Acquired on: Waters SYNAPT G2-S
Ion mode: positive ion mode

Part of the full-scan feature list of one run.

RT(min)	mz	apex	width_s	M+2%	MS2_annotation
4.22	333.131	1.1e4	17	-
4.22	431.132	4.8e3	17	-
4.30	451.190	3.8e3	33	-
4.36	274.201	4.4e4	20	-
4.36	409.146	4.9e3	33	-
4.42	315.128	2.2e4	15	-
4.42	267.120	1.0e4	15	-
4.42	280.087	8.9e3	15	-
4.42	370.081	7.3e3	15	-
4.42	185.023	5.9e3	15	-
4.42	265.122	5.3e3	15	-
4.42	155.060	4.5e3	15	-
4.50	293.147	1.1e6	12	1
4.50	271.165	4.9e5	12	2
4.50	369.151	1.2e5	17	-
4.50	130.050	1.0e5	12	-
4.50	254.139	5.9e4	12	-
4.50	147.077	4.7e4	12	-
4.50	129.066	4.6e4	12	-
4.50	125.096	3.4e4	17	-
4.50	309.119	2.6e4	17	-
4.50	101.071	1.5e4	12	-
4.50	253.154	1.5e4	32	-
4.50	142.123	1.2e4	12	-
4.50	385.122	4.6e3	20	-
4.50	226.143	4.2e3	17	-
4.50	391.133	3.7e3	28	-
4.50	301.161	3.6e3	20	-
4.50	311.125	3.5e3	15	-
4.50	107.086	3.4e3	20	-
4.50	135.117	3.3e3	20	-
4.56	429.172	7.3e4	17	3	C18H30NaO10+
4.56	221.076	1.7e4	17	-
4.56	371.167	9.3e3	17	-
4.56	197.081	8.6e3	17	-
4.56	445.142	6.6e3	28	-
4.56	275.126	6.4e3	21	-
4.56	147.117	5.1e3	17	-
4.56	149.133	5.0e3	20	-
4.56	193.122	4.2e3	17	-
4.56	175.112	4.1e3	17	-
4.56	435.125	3.7e3	17	-
4.64	203.110	1.9e4	32	-
4.64	223.073	4.7e3	17	-
4.64	221.116	3.4e3	28	-
4.70	450.175	9.5e3	16	-	C22H28NO9+
4.70	235.133	8.2e3	23	-
4.70	354.227	5.7e3	16	-
4.78	369.151	3.8e4	15	-
4.78	286.201	1.4e4	15	-
4.78	333.131	7.1e3	16	-
4.78	291.120	5.9e3	15	-
4.83	328.212	2.7e4	12	-
4.83	424.079	2.5e4	12	-
4.89	121.065	5.0e3	15	-
4.97	137.988	3.3e3	195	-
5.03	330.227	3.3e5	16	-
5.03	452.191	9.3e3	12	-
5.03	449.178	6.9e3	12	-
5.03	253.142	6.1e3	16	-
5.03	276.159	5.6e3	21	-
5.03	293.136	5.4e3	21	-
5.11	267.120	1.4e5	16	-
5.11	209.117	1.6e4	16	-
5.11	283.086	9.8e3	21	-
5.11	227.128	6.4e3	25	-
5.11	191.107	4.4e3	16	-
5.11	385.147	3.7e3	20	-
5.11	149.097	3.5e3	16	-
5.16	226.144	1.6e4	12	-
5.24	450.175	2.7e4	15	-	C22H28NO9+
5.24	431.188	6.8e3	15	-
5.30	195.912	3.6e3	97	-
5.36	286.201	4.0e6	12	2
5.36	227.128	1.4e5	12	-
5.36	308.183	2.8e4	12	-
5.36	249.110	2.3e4	12	-
5.36	144.103	6.4e3	20	-
5.36	125.097	5.1e3	15	-
5.36	429.172	4.0e3	15	-
5.49	223.094	5.0e3	16	-
5.49	407.130	3.9e3	16	-
5.57	463.157	1.1e5	21	-	C21H28NaO10+
5.57	330.227	4.7e4	12	-
5.57	151.076	3.6e4	21	-
5.57	123.081	4.2e3	24	-
5.63	473.198	7.0e3	28	-
5.63	431.188	5.2e3	24	-
5.63	267.120	4.8e3	17	-
5.71	374.253	7.3e4	17	-
5.71	328.212	2.0e4	12	-
5.71	409.146	7.2e3	37	-
5.77	371.167	2.0e4	25	-
5.77	276.159	1.2e4	20	-
5.77	345.188	8.8e3	17	-
5.77	313.164	4.2e3	15	-
5.77	233.115	3.3e3	25	-
5.83	286.201	3.5e5	12	-
5.83	130.050	2.9e4	15	-
5.83	227.128	1.3e4	15	-
